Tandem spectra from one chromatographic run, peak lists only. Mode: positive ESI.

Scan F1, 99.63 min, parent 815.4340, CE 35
very strong (over 50%): m/z 507.2266	565.4196	797.3968
medium (5 to 20%): m/z 326.2068	347.1936	353.3542	413.3077	419.4257	452.4489	459.3862	479.3222	488.4510	527.4376	531.4796	537.5140	553.6375	589.4266	595.3251	596.3814	604.2339	607.3036	635.5537	636.2866	657.3076	680.7921	717.4129	729.3465	755.9949	758.0175	769.9471	771.4644	779.1984	782.5636	783.4655	796.3240	798.4575

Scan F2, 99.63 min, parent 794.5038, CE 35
very strong (over 50%): m/z 613.5302	749.0579	777.6122
strong (20 to 50%): m/z 394.2748	591.4068	595.4560	637.4740	669.5341	776.6633
medium (5 to 20%): m/z 393.2610	404.2330	459.0472	465.1450	481.5318	501.5807	520.5065	539.5722	607.6277	614.3755	647.8552	657.5690	662.3326	665.4517	679.2985	681.6083	683.5160	707.7291	721.5370	734.0046	734.7498	735.7463	737.5003	749.7145	751.5372	763.9294	767.6473

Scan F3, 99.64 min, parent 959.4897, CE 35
very strong (over 50%): m/z 796.5961
strong (20 to 50%): m/z 795.6765	797.6616
medium (5 to 20%): m/z 471.1989	472.1126	527.2727	528.3387	529.3626
weak (up to 5%): m/z 455.3530	472.9805	511.4955	536.3860	599.7272	705.6747	731.0272	789.6663	801.7109	803.3962	804.5342	831.7475	849.6756	886.6669	901.7458	916.3828	919.2459	942.6508	943.6522	944.9961

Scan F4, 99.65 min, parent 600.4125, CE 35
very strong (over 50%): m/z 581.5067	582.5196
strong (20 to 50%): m/z 377.3787	431.4690	541.4098	563.5823
medium (5 to 20%): m/z 207.1739	209.2062	221.0752	223.1548	233.1249	235.1759	247.0065	249.2546	273.1064	285.0336	287.2709	299.3539	355.4077	357.3145	365.3434	375.3784	379.3720	383.4042	391.2512	411.3310	413.4079	417.4459	459.4603	481.3023	493.3447	499.4130	523.6348	542.4590	557.4749	564.5840

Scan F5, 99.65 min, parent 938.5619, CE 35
very strong (over 50%): m/z 903.4150
medium (5 to 20%): m/z 739.5591	885.4191
weak (up to 5%): m/z 471.4201	557.5528	575.4781	703.6857	721.4453	738.9017	867.5865

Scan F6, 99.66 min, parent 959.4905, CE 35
very strong (over 50%): m/z 795.4963
strong (20 to 50%): m/z 527.3016	796.5732
medium (5 to 20%): m/z 471.3103	528.4320
weak (up to 5%): m/z 352.7404	472.2301	631.3928	825.4817	885.3683	941.7132

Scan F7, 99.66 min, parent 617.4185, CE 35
very strong (over 50%): m/z 598.4839
strong (20 to 50%): m/z 599.4903
medium (5 to 20%): m/z 430.3189	558.4965	559.5670
weak (up to 5%): m/z 209.2544	233.2000	261.2021	262.2893	273.0253	275.2376	299.1626	309.2595	347.2528	351.3585	352.2014	364.3252	376.4482	378.4271	387.4785	388.4275	390.3340	412.4804	428.4877	429.3671	445.4715	446.5047	448.4277	498.5958	522.4488	524.5089	525.4164	540.5546	556.1248	557.4629	580.5320

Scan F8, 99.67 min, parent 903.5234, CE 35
very strong (over 50%): m/z 471.3578	575.5380
strong (20 to 50%): m/z 453.2487	496.3752	557.4977	635.3190	721.4783	739.4737	884.6243	885.4920
medium (5 to 20%): m/z 323.3018	703.4084	843.0853	867.4305
weak (up to 5%): m/z 325.3012	365.3732	397.3068	417.0809	419.4614	465.4354	497.4542	543.1811	545.8577	565.4604	573.5477	576.4775	597.4284	645.5193	693.5505	698.6830	745.6332	768.2325	772.4184	773.7499	803.5977	805.9222

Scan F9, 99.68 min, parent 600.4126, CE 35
very strong (over 50%): m/z 581.5283
strong (20 to 50%): m/z 377.3138	431.3751	541.6130	582.5151
medium (5 to 20%): m/z 208.9785	221.1145	233.0795	247.2801	249.2443	261.2690	263.1168	273.2404	275.2020	299.3295	311.2456	355.4141	365.4084	375.3412	378.4163	379.3485	383.3797	391.4022	413.3856	417.4062	432.4320	459.3556	499.5099	507.4376	523.3629	539.5999	540.9431	542.5786	557.5336	563.5328	564.6216

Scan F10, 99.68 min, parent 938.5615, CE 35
very strong (over 50%): m/z 903.3935
medium (5 to 20%): m/z 739.3591	885.5351
weak (up to 5%): m/z 471.3553	557.6030	575.5397	703.5953	721.5070	867.3681

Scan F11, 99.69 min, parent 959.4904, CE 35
very strong (over 50%): m/z 795.4987
strong (20 to 50%): m/z 471.2928	527.2977	796.5120
medium (5 to 20%): m/z 528.4126
weak (up to 5%): m/z 472.4137	511.4049	589.6282	779.7468	824.4109	834.5256	848.6329	941.8728

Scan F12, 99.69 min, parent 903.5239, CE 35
very strong (over 50%): m/z 471.3458	575.4566
strong (20 to 50%): m/z 496.4233	557.5046	739.5524	885.5617
medium (5 to 20%): m/z 453.4004	635.4134	703.0217	703.6483	721.5422	791.4802	867.4897	884.8012
weak (up to 5%): m/z 307.2827	325.3055	419.4117	497.5071	503.5934	539.7202	576.6481	590.4162	608.6180	617.2444	625.0467	672.6934	695.6605	719.5836	738.3433	790.7682	798.5517	802.8854	816.2946	835.4066	856.3245	866.8755

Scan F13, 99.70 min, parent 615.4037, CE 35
very strong (over 50%): m/z 598.4548
strong (20 to 50%): m/z 558.4789	599.5287
medium (5 to 20%): m/z 378.4380	430.2147	448.4584	557.4593	559.4388	580.5113
weak (up to 5%): m/z 233.1926	237.1712	261.1753	273.1846	285.2250	288.1931	299.2713	300.2404	311.3306	312.2294	325.3343	351.3199	352.2396	363.1622	364.3430	365.3497	373.2415	379.4573	389.4525	390.2910	444.4266	446.4241	456.3352	498.4813	514.5228	524.3669	556.4363

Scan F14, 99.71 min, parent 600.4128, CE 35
very strong (over 50%): m/z 581.4468
strong (20 to 50%): m/z 377.2928	431.4589	541.5015	582.4601
medium (5 to 20%): m/z 209.0934	211.1192	221.1959	223.2241	233.1312	247.2283	249.1971	261.1838	263.1849	275.1959	299.3536	311.2281	339.3919	341.2377	363.2238	365.3916	373.3886	378.3163	379.3679	383.3676	391.2389	417.4097	432.4182	459.3992	499.2804	507.5589	540.7373	542.5154	557.4779	563.4968	564.4572

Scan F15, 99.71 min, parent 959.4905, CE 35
very strong (over 50%): m/z 795.4627
strong (20 to 50%): m/z 471.3091	527.2522	796.5535
weak (up to 5%): m/z 472.4652	528.4216	591.4477	702.2774	889.0802	914.7166	916.8553	942.3575

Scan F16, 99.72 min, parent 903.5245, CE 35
very strong (over 50%): m/z 471.3500	575.5007
strong (20 to 50%): m/z 739.5323
medium (5 to 20%): m/z 453.2541	496.5272	497.4366	557.4214	635.5194	703.5898	721.6313	803.6889	849.6845	867.5640	884.8644	885.6100
weak (up to 5%): m/z 307.1738	397.2789	419.4398	433.1686	501.2875	531.4227	539.6573	577.4532	581.1917	624.7709	625.5424	637.3909	646.8987	685.6850	720.8295	768.4132	788.6711	813.6918	828.7520	859.9108	883.7813

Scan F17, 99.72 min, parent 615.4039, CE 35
very strong (over 50%): m/z 598.4244
strong (20 to 50%): m/z 558.3863	599.5605
medium (5 to 20%): m/z 221.0525	429.5082	430.3907	498.4003	559.4167	580.6110
weak (up to 5%): m/z 196.1974	237.1386	249.2403	261.2023	262.1944	285.2365	288.2888	310.9852	323.1613	328.3669	339.4081	349.3624	351.4309	352.2566	365.3011	378.3043	389.0026	392.4029	411.3571	431.3614	446.4549	448.3879	515.7443	524.6365	540.3331	556.3408	581.6135

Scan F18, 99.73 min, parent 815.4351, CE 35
very strong (over 50%): m/z 507.1080	565.3758
strong (20 to 50%): m/z 648.2302	796.7104	797.7604
medium (5 to 20%): m/z 269.1785	339.3762	393.0503	429.5128	439.1356	445.5417	462.2206	475.5093	481.7802	487.5360	503.3779	509.3965	519.3173	520.5833	529.3530	546.0580	611.6170	634.1403	639.5128	656.3257	660.9902	690.2005	691.6186	727.6428	729.7496	754.7298	757.3681	765.8435	771.5226	773.4107	787.1624

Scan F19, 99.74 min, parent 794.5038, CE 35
very strong (over 50%): m/z 613.3860	777.4157
strong (20 to 50%): m/z 733.5642	735.7131	776.5549	778.8134
medium (5 to 20%): m/z 271.1046	347.3058	353.2480	401.3250	435.1664	469.2851	505.1710	512.7084	531.7681	541.4615	549.3211	593.3043	597.6788	611.4922	614.1576	624.3633	633.1794	647.0532	659.3641	665.5550	680.5569	695.6890	707.5638	722.9437	734.6684	738.2537	741.5698	749.1450	749.7521	758.8699

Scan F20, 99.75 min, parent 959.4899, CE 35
very strong (over 50%): m/z 796.5331
strong (20 to 50%): m/z 795.6871	797.5635
medium (5 to 20%): m/z 471.3451	472.3032	527.2165	528.4003	943.6776
weak (up to 5%): m/z 473.4273	529.4536	541.4469	595.6310	621.7324	632.5815	633.3038	649.8222	692.2349	799.9648	815.3379	819.0565	827.0488	835.5228	839.6246	942.5905

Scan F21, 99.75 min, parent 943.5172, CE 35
very strong (over 50%): m/z 779.6050
strong (20 to 50%): m/z 455.3927	511.3751
medium (5 to 20%): m/z 615.5971
weak (up to 5%): m/z 347.2203	907.6205

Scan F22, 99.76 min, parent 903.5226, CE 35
very strong (over 50%): m/z 471.3760	575.5079
strong (20 to 50%): m/z 557.4761
medium (5 to 20%): m/z 453.4136	539.5316	635.3546	703.5581	721.5080	739.6377	885.3546
weak (up to 5%): m/z 307.3550	323.3783	461.3258	472.3829	479.4736	558.4624	576.5723	593.2261	617.5473	625.3870	693.5289	738.9941	788.2907	841.7551	843.3638	849.5132	860.3547	867.5383	886.4603

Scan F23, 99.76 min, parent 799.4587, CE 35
very strong (over 50%): m/z 491.3755
strong (20 to 50%): m/z 549.3881
weak (up to 5%): m/z 331.2131	492.3353	521.3381	637.6513	781.5180

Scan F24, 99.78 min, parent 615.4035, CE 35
very strong (over 50%): m/z 597.4156
strong (20 to 50%): m/z 429.4779
medium (5 to 20%): m/z 221.1421	247.1220	261.0922	539.4586	557.5118
weak (up to 5%): m/z 209.1446	233.2001	235.1426	249.0918	285.2696	287.2612	291.2397	299.3425	311.3190	323.3118	329.3011	335.1702	347.3809	349.3796	351.3734	363.4172	371.2542	389.3987	391.2957	445.3990	447.3900	473.3354	483.3160	497.5267	509.2197	513.3396	521.4330	523.5923	579.5387

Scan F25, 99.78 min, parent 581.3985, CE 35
very strong (over 50%): m/z 563.5966
strong (20 to 50%): m/z 413.4448	523.5410	562.7780
medium (5 to 20%): m/z 185.1345	221.2205	235.0985	246.9572	261.2886	271.2720	287.2999	289.1799	299.3230	311.3189	323.2907	353.2248	373.2513	383.4073	395.3756	407.3070	427.3514	441.3220	449.2719	463.4483	481.4134	487.5005	489.5152	505.4404	521.4091	537.3566	539.5475	545.5397
weak (up to 5%): m/z 233.2964	377.2399	417.2177	507.3342

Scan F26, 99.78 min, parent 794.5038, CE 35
very strong (over 50%): m/z 613.5928
strong (20 to 50%): m/z 614.4937	776.7462	777.7906
medium (5 to 20%): m/z 275.0098	280.2727	372.2543	419.2552	451.2818	483.2530	487.3481	504.5924	514.4974	516.5724	529.9453	557.5270	564.4883	581.1120	584.3795	593.9791	597.3455	607.2609	615.6152	619.5400	707.6263	711.5573	721.5493	722.9866	738.4693	748.3530	749.6859	751.5538
weak (up to 5%): m/z 377.4099	541.2357	545.5109	649.1616

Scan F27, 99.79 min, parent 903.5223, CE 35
very strong (over 50%): m/z 471.4479	575.5139
strong (20 to 50%): m/z 557.4584
medium (5 to 20%): m/z 453.3350	576.5219	635.2857	703.5289	721.4667	739.4932	867.4565	885.4106
weak (up to 5%): m/z 307.3474	323.3901	325.3887	397.2512	459.5072	472.4467	497.4079	539.5435	558.5126	573.6365	617.0845	625.4276	636.5146	685.6704	693.5577	738.8525	741.6333	752.9169	769.7340	857.6680	858.8126	859.6050	886.4020

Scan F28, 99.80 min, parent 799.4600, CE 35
very strong (over 50%): m/z 491.3859
strong (20 to 50%): m/z 549.3774
weak (up to 5%): m/z 331.2585	492.2859	637.5081	780.8962	781.6434

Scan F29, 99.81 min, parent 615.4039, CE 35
very strong (over 50%): m/z 597.4063
strong (20 to 50%): m/z 429.4467
medium (5 to 20%): m/z 261.1888	523.5060	557.5073
weak (up to 5%): m/z 181.0837	209.2544	221.1017	233.1205	235.0556	247.2443	273.2752	285.2866	287.2925	311.1983	323.2643	329.3303	337.3537	347.3401	351.2552	363.2961	364.4160	371.2860	377.3516	445.4551	447.3401	489.4794	491.3145	497.5464	505.5646	509.3461	513.4330	515.2972	521.4905	539.5411	579.5627

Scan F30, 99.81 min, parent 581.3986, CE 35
very strong (over 50%): m/z 563.5901
strong (20 to 50%): m/z 413.4410	481.4349	523.4556
medium (5 to 20%): m/z 221.2406	223.2279	245.0851	247.2065	261.2311	273.1821	299.2981	311.2721	313.2369	351.3096	355.1992	357.3788	363.3177	379.3445	385.4493	395.3025	411.4324	435.3718	437.3235	439.3627	448.8004	463.5294	487.4833	489.4614	497.4582	505.6658	507.2625	521.0147	537.3809	539.4957	545.5845	562.6740

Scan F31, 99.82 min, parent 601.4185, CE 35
very strong (over 50%): m/z 582.4819
strong (20 to 50%): m/z 234.1168	363.2495	378.3550	557.3745	564.4932	583.5363
medium (5 to 20%): m/z 185.1501	195.2271	197.2383	209.0950	210.1737	219.1815	221.1416	223.1441	233.1768	237.2732	247.2682	299.2592	362.2147	364.3151	365.3642	366.2653	377.3772	379.3806	415.3669	417.4246	418.4248	432.3806	508.5045	524.5120	542.4340	558.4696	567.5244	572.4576	585.4981

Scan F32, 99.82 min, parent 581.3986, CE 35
very strong (over 50%): m/z 491.4936	564.5262	565.4755
strong (20 to 50%): m/z 377.3447	395.3990	490.3720
medium (5 to 20%): m/z 209.1349	221.1902	223.1690	233.1367	235.2251	247.2790	261.2761	271.2497	273.1902	275.2351	311.2796	312.2764	329.2744	363.2801	365.2637	375.2374	385.3093	394.2711	411.2590	414.4396	415.4044	425.2540	429.3990	431.3720	483.0457	515.4493	523.4274	524.3239	540.6137	547.5774

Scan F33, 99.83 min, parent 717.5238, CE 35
very strong (over 50%): m/z 493.4280
strong (20 to 50%): m/z 465.3910	699.4794
medium (5 to 20%): m/z 335.3207	494.3494	505.6760	529.4054	545.5611	604.6494	617.7720	671.2431	685.6491	698.4987
weak (up to 5%): m/z 265.2444	309.1565	313.2628	320.3993	365.0640	405.5005	407.1894	425.1455	497.7874	523.6712	535.5494	543.2068	546.5482	547.5928	583.4854	591.6859	616.5114	655.6326	658.6723	661.5354	682.0497	687.4946	700.5225

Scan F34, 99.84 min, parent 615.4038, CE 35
very strong (over 50%): m/z 597.4298
strong (20 to 50%): m/z 429.4288
medium (5 to 20%): m/z 261.2377	377.4134	557.3926
weak (up to 5%): m/z 209.2604	221.1222	233.2811	235.1544	247.2220	273.1558	285.3105	287.2010	289.2664	299.3346	311.1592	321.3335	323.2567	329.1832	351.4080	353.4043	363.2681	369.2626	371.3182	387.4300	389.3471	445.3828	447.3998	497.3815	509.4416	513.4245	515.4456	523.5641	539.4422	555.3774	579.4981

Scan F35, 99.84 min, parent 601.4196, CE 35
very strong (over 50%): m/z 582.5358
strong (20 to 50%): m/z 209.1186	223.2374	234.2297	363.3194	378.3425	542.4747	557.2719	564.4849	583.5368
medium (5 to 20%): m/z 181.1087	195.0762	197.1030	211.1698	219.2411	221.0659	222.1764	233.1636	253.2074	289.2329	299.3696	362.4151	364.2795	365.4376	366.2637	377.3895	379.2762	417.4963	418.4274	431.4544	432.4359	465.3820	508.3928	558.4629	572.4333	585.5037

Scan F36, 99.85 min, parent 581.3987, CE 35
very strong (over 50%): m/z 563.3559
strong (20 to 50%): m/z 413.3498
medium (5 to 20%): m/z 209.0111	235.1455	269.1986	299.2281	311.3585	317.1968	355.3322	363.3358	373.2724	377.3663	407.4139	409.2494	411.4013	417.2399	425.4554	447.3815	481.5675	505.4266	507.4693	521.6104	523.5628	525.5748	535.3249	539.4678	544.5215	545.5548	549.2525
weak (up to 5%): m/z 223.1970	237.1788	247.1889	313.2653	341.3446	342.9109	537.3384

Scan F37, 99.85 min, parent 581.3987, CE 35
very strong (over 50%): m/z 564.5285	565.6177
strong (20 to 50%): m/z 377.2618	395.4183	490.4169	491.4444
medium (5 to 20%): m/z 167.0146	209.1601	221.2167	223.2626	233.2071	249.1118	261.1915	285.3514	299.3392	311.1878	315.3633	317.3095	337.2621	351.3148	363.2706	375.3442	394.3804	396.4451	413.4818	414.4745	415.3611	425.3704	429.3907	430.3722	443.4361	451.5527	509.4300	523.3529	524.4666	567.3830

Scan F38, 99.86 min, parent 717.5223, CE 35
very strong (over 50%): m/z 493.3268
strong (20 to 50%): m/z 465.3665	698.6516	699.7186
medium (5 to 20%): m/z 233.1129	284.0932	287.1447	315.3427	325.2393	355.1949	369.3261	375.4490	395.4097	397.2578	403.6832	419.2684	484.0556	485.3411	491.1612	499.5717	501.4879	504.3826	519.5243	545.5599	561.4614	565.0391	587.8538	589.9328	590.6041	591.5812	617.6730	629.4813	639.5806	659.6940	673.1974	681.9041

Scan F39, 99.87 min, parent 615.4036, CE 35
very strong (over 50%): m/z 597.4556
strong (20 to 50%): m/z 429.4748	557.4666	598.4688
medium (5 to 20%): m/z 221.2461	247.1388	261.1689	285.1906	299.2676	377.2873	389.2543	497.4493	558.5140
weak (up to 5%): m/z 209.1995	223.1104	233.2538	287.2584	311.2163	323.1514	351.3677	363.3002	364.2947	371.4235	390.3809	391.2914	417.3755	427.3847	430.4059	445.4814	447.3672	483.3971	491.4728	521.4639	523.4238	539.4935	579.5513

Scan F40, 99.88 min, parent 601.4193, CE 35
very strong (over 50%): m/z 582.4647
strong (20 to 50%): m/z 209.0636	234.2324	363.3198	557.5224	564.4673	583.4597	585.4964
medium (5 to 20%): m/z 195.2179	197.1697	219.1848	221.2809	223.1800	233.1828	235.2403	247.2303	263.2543	275.2359	299.3445	300.2380	345.3572	362.2610	377.4144	378.3383	379.3460	418.4433	432.3916	465.3680	508.2973	524.3914	539.4647	542.5176	556.8786	558.4569	567.5378	572.5176

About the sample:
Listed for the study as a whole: Petroselinum crispum, blank sample
Instrument: LTQ-FT (Thermo Fisher Scientific)
Sample: cultivar: Paramount; organism: Petroselinum crispum; tissue: shoot; treatment: cultivation shelf grown
Title: LC-MS analysis of parsley
